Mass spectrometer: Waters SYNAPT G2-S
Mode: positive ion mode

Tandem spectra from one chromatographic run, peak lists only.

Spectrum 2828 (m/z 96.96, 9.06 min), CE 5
strong (>30%): 73.69
medium (5-30%): 88.16

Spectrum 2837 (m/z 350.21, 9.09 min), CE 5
strong (>30%): 61.01 66.47 100.93 109.97 115.17 129.94 179.64 198.08 229.85 296.76 296.83 337.95 339.03 350.22
medium (5-30%): 53.11 54.05 71.12 74.92 98.99 141.49 173.14 194.91 207.29 261.61 265.41 310.96 335.57 341.81

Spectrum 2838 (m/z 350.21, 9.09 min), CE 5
strong (>30%): 69.07 126.13 181.55 184.91 185.56 232.30 282.09 289.92 293.04 340.93 350.21 350.21
medium (5-30%): 62.95 64.09 164.23 198.23 249.77 315.14 319.28

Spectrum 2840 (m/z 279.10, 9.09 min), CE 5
strong (>30%): 279.10
medium (5-30%): 61.03 136.61 163.84 199.07 201.05 201.05 222.89 225.80 235.28 262.16
weak (<5%): 50.33 54.98 79.86 97.31 152.76 173.05 182.51 183.58 191.57 200.69 222.02 233.96 238.63 245.96 260.17 274.44 278.73

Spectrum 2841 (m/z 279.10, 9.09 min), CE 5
strong (>30%): 279.10
medium (5-30%): 116.20 201.05 201.05 202.05
weak (<5%): 144.47 154.20 163.05 171.03 198.96 200.90 203.01 207.10 209.10 265.45 279.04 279.06 279.15

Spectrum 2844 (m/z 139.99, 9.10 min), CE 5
strong (>30%): 61.58 69.42 70.70 79.71 80.07 87.59 96.02 97.58 101.67 103.53 113.02 119.32 120.85 122.11 126.29 134.55
medium (5-30%): 56.26 63.76 88.29 90.15 90.41 100.96 140.12

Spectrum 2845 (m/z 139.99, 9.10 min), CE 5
strong (>30%): 53.09 83.99 98.96 100.95 102.96 106.90 107.03 113.82 118.97 119.23

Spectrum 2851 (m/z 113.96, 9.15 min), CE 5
strong (>30%): 51.54
medium (5-30%): 66.23 80.53 85.45 92.69 98.61 99.96 104.96 109.13

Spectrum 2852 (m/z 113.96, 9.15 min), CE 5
strong (>30%): 72.94

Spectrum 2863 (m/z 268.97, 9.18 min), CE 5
strong (>30%): 86.56 88.65 90.53 110.50 126.37 138.37 144.98 173.06 179.40 197.35 250.84 265.76
medium (5-30%): 93.87 98.66 99.80 110.62 121.63 122.11 124.15 124.46 133.90 156.48 163.93 206.03 231.14 241.07 257.37 268.97

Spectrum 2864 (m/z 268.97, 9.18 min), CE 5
strong (>30%): 55.45 84.96 108.97 109.00 126.97 144.98 146.34 153.00 166.00 199.63 204.81 205.45 206.98 207.98 215.04 235.54 268.97 269.14

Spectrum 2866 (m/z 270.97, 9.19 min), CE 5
strong (>30%): 93.10 100.99 101.28 112.99 116.63 135.17 140.89 144.98 149.75 159.84 161.46 171.81 180.09 186.92 206.98 212.64 212.74 223.79 245.78 256.35 270.97 271.16 271.22
medium (5-30%): 72.28 74.84 109.01 158.74 249.95

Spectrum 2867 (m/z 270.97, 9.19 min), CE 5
strong (>30%): 94.86 254.66
medium (5-30%): 73.64 80.30 104.40 118.95 142.97 144.97 144.98 146.97 146.98 147.15 170.99 171.00 189.39 199.76 203.51 214.92 217.29 230.03 231.04 236.85 237.86 246.64 247.66 270.97 271.16

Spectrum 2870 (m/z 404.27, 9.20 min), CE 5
strong (>30%): 52.63 88.31 97.14 138.71 145.33 161.38 198.03 199.94 245.60 337.81 346.34
medium (5-30%): 76.22 81.18 90.33 110.96 130.58 159.00 164.49 164.99 169.04 194.81 242.56 252.29 268.09 270.70 272.05 285.55 388.12

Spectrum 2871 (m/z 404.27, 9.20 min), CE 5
strong (>30%): 123.02 168.30 231.75 248.56 249.58 254.68 255.41 257.18 280.98 308.69 329.42 333.29 364.96 395.08
medium (5-30%): 120.80 136.48 248.11 283.70 332.17 384.42 404.26

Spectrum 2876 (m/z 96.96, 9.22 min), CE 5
strong (>30%): 56.60 69.88 74.58 80.79 85.29
medium (5-30%): 65.55

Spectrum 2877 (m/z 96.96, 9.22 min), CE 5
strong (>30%): 72.91
medium (5-30%): 51.58 52.81 74.58 80.97

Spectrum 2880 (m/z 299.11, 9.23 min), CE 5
strong (>30%): 62.75 63.44 76.93 77.02 128.06 132.31 145.88 165.76 188.11 230.55 231.64 255.39 293.52 299.11
medium (5-30%): 64.90 91.77 131.23 144.08 146.75 156.61 179.11 200.23 210.24 223.48 224.16 238.73 254.39 286.21

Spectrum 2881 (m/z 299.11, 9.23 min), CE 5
strong (>30%): 156.98 201.63 220.84 232.46 246.94 257.60 260.54 265.87 267.38 299.11
medium (5-30%): 174.26 182.53 186.92 223.10 232.69 237.17 240.89 241.72 254.14 259.08 292.23

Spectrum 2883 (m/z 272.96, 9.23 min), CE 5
strong (>30%): 268.85
medium (5-30%): 60.83 62.87 97.12 97.99 109.08 121.35 122.66 130.36 144.99 145.37 150.27 153.09 167.08 173.00 194.94 207.96 210.97 221.11 229.69 230.66 230.89 235.04 243.19 245.04 259.46 270.82 272.97

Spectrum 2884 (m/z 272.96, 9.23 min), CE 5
strong (>30%): 54.57 56.65 67.96 90.22 144.98 145.99 162.27 207.75 227.04 239.27 273.17
medium (5-30%): 162.98 259.45

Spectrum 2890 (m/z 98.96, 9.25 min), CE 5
strong (>30%): 52.07 68.47 74.24 84.19 85.56 91.14 94.19
medium (5-30%): 78.45 80.85

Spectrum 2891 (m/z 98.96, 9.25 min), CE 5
strong (>30%): 52.31 56.59 57.56 60.65 69.99

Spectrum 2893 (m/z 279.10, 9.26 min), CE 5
strong (>30%): 79.62 201.05 279.10
medium (5-30%): 90.15 94.54 158.94 160.32 167.65 170.50 174.37 183.04 187.14 198.24 201.50 202.06 205.16 216.45 228.18 264.40 277.01
weak (<5%): 52.36 52.94 156.05 171.04 198.25 222.42 252.25 279.12

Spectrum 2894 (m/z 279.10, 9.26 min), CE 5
strong (>30%): 279.10
medium (5-30%): 128.06 201.05 235.12 274.39
weak (<5%): 82.77 113.96 127.59 167.54 173.05 173.06 199.67 202.05 202.48 215.40 217.78 223.93 261.42 279.37

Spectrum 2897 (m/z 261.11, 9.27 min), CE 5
strong (>30%): 50.17 66.88 93.92 176.17 187.81 192.24 197.22 225.48 248.01 261.12
medium (5-30%): 61.92 78.57 97.90 98.19 99.24 112.80 119.08 127.77 145.42 148.22 177.61 179.27 186.53 199.21 206.24 213.64 231.00 257.56

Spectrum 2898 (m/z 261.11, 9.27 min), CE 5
strong (>30%): 70.92 112.91 122.99 141.50 153.99 155.73 175.64 176.01 177.80 185.49 188.82 190.07 223.89 234.28 235.60 246.87 248.21 258.74 261.11
medium (5-30%): 188.92 208.93 220.75

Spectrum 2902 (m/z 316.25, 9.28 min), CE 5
strong (>30%): 316.25
medium (5-30%): 60.79 67.93 74.95 89.84 108.76 172.54 197.39 247.61 316.56
weak (<5%): 83.34 85.03 94.14 98.59 124.30 139.78 155.14 159.16 160.58 197.53 204.50 229.91 236.24 257.18 274.56 289.07 293.19

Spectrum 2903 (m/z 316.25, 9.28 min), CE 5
strong (>30%): 316.25
medium (5-30%): 85.03 234.06
weak (<5%): 111.12 144.11 155.15 171.07 257.18 266.93 275.47 283.70

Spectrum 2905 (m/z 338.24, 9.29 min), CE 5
strong (>30%): 67.60 73.06 83.96 84.90 145.06 279.16 285.42 286.41 298.74 338.24
medium (5-30%): 54.41 64.60 82.78 87.31 119.65 121.83 122.32 134.36 148.47 164.01 168.52 185.27 230.44 280.16 285.68 320.83 334.04 338.21

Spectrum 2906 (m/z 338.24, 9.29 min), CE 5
strong (>30%): 188.17 201.78 279.16 338.23
medium (5-30%): 51.93 78.15 78.22 104.90 124.71 159.03 173.62 210.58 213.33 220.31 234.63 261.20 269.98 279.38 281.17 297.05 310.77 327.76 327.92 327.97 331.35 336.39

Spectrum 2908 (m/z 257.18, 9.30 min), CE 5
strong (>30%): 54.01 55.82 74.04 75.25 127.58 148.89 156.18 157.85 181.81 251.68 257.18
medium (5-30%): 64.16 67.12 75.38 76.48 84.78 85.03 107.25 112.24 119.72 135.15 140.36 147.21 149.99 186.97 219.40 240.06 253.45

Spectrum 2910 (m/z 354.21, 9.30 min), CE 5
strong (>30%): 57.96 95.09 141.27 178.09 293.06 316.31 354.21
medium (5-30%): 83.06 295.90 337.13

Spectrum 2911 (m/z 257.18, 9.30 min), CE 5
strong (>30%): 85.03 257.18
medium (5-30%): 144.66 171.05 195.84 200.07 219.86 257.17 257.19

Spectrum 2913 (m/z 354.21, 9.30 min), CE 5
strong (>30%): 64.90 71.13 101.41 105.78 235.84 256.87 277.52 313.89 314.12

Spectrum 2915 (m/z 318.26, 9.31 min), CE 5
strong (>30%): 318.26
medium (5-30%): 85.03 86.03 258.18
weak (<5%): 144.10 145.11 257.18 259.18

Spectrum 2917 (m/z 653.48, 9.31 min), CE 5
strong (>30%): 279.16 338.23 653.48
medium (5-30%): 280.17 339.24 346.17
weak (<5%): 64.23 245.45 260.23 279.44 280.16 281.17 291.17 328.75 339.86 340.54 424.37 426.66 438.76 471.33 487.32 494.85 507.75 519.82 558.70 643.69 653.63 653.82

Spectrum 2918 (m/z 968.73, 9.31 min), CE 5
strong (>30%): 279.16 338.24 968.73
medium (5-30%): 279.16 280.17 339.24 653.49 654.48
weak (<5%): 67.96 280.16 305.84 330.26 330.27 336.78 340.25 403.37 493.85 556.91 578.88 618.50 620.04 654.49 740.69 744.68 764.78 778.16 826.37 872.39

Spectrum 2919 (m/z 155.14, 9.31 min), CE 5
strong (>30%): 88.01 89.46 113.97

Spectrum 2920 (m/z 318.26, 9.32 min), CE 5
strong (>30%): 318.26
medium (5-30%): 85.03 258.18
weak (<5%): 86.03 257.18

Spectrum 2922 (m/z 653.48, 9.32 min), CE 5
strong (>30%): 279.16 338.23 653.48
medium (5-30%): 280.16 339.23 339.24
weak (<5%): 263.06 279.69 279.85 280.18 280.34 281.17 314.54 329.41 338.63 338.75 340.24 341.42 342.00 454.47 538.19 545.55 647.75

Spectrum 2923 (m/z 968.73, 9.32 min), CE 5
strong (>30%): 279.16 338.23 653.49 968.73
medium (5-30%): 280.17 339.24 339.24 654.48
weak (<5%): 172.31 276.13 279.34 280.16 330.27 340.24 418.38 420.23 496.36 607.05 653.44 654.50 655.48 691.16 707.11 811.14 868.42 870.91 901.29 957.65

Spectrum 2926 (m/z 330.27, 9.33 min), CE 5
strong (>30%): 151.14 330.27
medium (5-30%): 126.52 202.06 212.23 235.51 271.18 271.20
weak (<5%): 99.04

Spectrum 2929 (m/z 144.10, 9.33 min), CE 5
strong (>30%): 84.08 144.10 144.11

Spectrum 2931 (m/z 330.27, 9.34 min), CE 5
strong (>30%): 330.26 330.27
medium (5-30%): 99.05 183.07 303.75 323.60

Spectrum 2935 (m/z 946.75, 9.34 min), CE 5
strong (>30%): 316.25 631.50 946.75
medium (5-30%): 60.61 61.52 66.08 80.13 99.84 115.84 117.84 122.23 136.47 151.33 179.68 197.54 213.81 218.24 317.26 453.58 520.36 632.50 718.71 723.39 739.00 795.98 800.87 810.64 937.98

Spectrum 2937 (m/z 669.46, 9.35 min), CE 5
strong (>30%): 354.21 461.28 466.97 576.30 669.46
medium (5-30%): 188.70 240.69 256.73 276.37 280.80 283.46 290.14 295.13 295.14 332.77 341.93 352.56 354.20 355.22 355.55 416.57 420.79 453.18 457.21 609.56 615.61 637.84

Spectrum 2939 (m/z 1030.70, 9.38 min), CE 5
strong (>30%): 330.27 400.21 985.69 1030.46 1030.71
medium (5-30%): 139.29 295.12 341.13 419.15 427.00 705.06 995.02

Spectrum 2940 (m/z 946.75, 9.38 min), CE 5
strong (>30%): 278.47 316.25 946.80
medium (5-30%): 257.18 576.24 631.49 631.51 632.49 633.54 874.15 946.73 946.75 946.86
weak (<5%): 326.06 481.33 633.57

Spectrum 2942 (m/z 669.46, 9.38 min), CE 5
strong (>30%): 209.84 295.13 354.21 356.21 629.64 669.46
medium (5-30%): 354.23 649.70

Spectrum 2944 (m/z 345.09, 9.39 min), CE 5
strong (>30%): 345.09
weak (<5%): 59.77 66.53 67.36 72.22 75.36 96.59 120.63 132.97 137.19 142.23 142.55 164.09 180.43 212.16 220.94 239.86 240.74 256.11 257.11 257.98 292.49 296.00 303.90 311.31 318.38 324.55 344.96
